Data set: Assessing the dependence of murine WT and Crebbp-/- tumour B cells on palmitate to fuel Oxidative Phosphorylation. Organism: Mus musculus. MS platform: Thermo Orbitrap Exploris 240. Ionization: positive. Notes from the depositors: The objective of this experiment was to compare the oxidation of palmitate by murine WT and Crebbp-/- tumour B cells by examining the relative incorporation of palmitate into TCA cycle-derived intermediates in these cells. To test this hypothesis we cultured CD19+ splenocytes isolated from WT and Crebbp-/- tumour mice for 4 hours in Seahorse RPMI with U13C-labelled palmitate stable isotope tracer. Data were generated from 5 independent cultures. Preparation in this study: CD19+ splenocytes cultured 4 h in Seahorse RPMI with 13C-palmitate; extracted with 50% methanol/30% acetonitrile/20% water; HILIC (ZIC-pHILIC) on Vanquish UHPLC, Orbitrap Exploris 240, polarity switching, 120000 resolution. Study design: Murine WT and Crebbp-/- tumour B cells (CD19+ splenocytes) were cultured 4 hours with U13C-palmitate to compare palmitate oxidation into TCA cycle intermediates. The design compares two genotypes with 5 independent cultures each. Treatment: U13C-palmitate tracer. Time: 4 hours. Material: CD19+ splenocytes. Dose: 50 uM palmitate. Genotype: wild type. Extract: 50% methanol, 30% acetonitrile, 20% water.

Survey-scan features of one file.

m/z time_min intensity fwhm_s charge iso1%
128.082 21.62 1.6e5 4 - -
126.103 21.62 8.7e4 5 - -
194.085 21.63 6.7e5 13 - -
95.061 21.65 6.6e5 4 - -
195.123 21.66 8.3e4 15 - -
212.090 21.70 1.3e5 12 - -
85.076 21.73 9.5e5 3 - -
103.087 21.73 5.4e5 3 - -
98.071 21.74 3.0e5 3 - -
124.087 21.74 1.7e5 4 - -
101.071 21.74 1.7e5 5 - -
95.061 21.77 7.4e5 16 - -
194.085 21.79 6.8e5 5 - -
124.087 21.90 1.2e5 5 - -
85.076 21.93 6.6e5 4 - -
103.087 21.93 3.5e5 4 - -
98.071 21.93 3.1e5 5 - -
195.123 21.95 7.6e4 16 - -
194.085 22.00 7.0e5 12 - -
95.061 22.01 7.6e5 10 - -
212.090 22.01 1.3e5 18 - -
103.087 22.03 4.7e5 4 - -
98.071 22.03 3.3e5 6 - -
85.076 22.06 8.4e5 6 - -
124.087 22.06 1.5e5 7 - -
122.071 22.06 7.8e4 10 - -
213.101 22.06 5.0e4 22 - -
194.085 22.08 6.6e5 4 - -
195.123 22.12 8.4e4 12 - -
85.076 22.14 1.0e6 4 - -
103.087 22.14 5.9e5 4 - -
98.071 22.14 2.8e5 4 - -
124.087 22.14 1.3e5 4 - -
194.085 22.15 7.3e5 12 - -
95.061 22.17 7.8e5 7 - -
212.089 22.19 1.4e5 74 - -
172.072 22.19 9.1e4 7 - -
213.101 22.19 5.2e4 7 - -
125.082 22.22 6.6e4 9 - -
85.076 22.28 6.7e5 4 - -
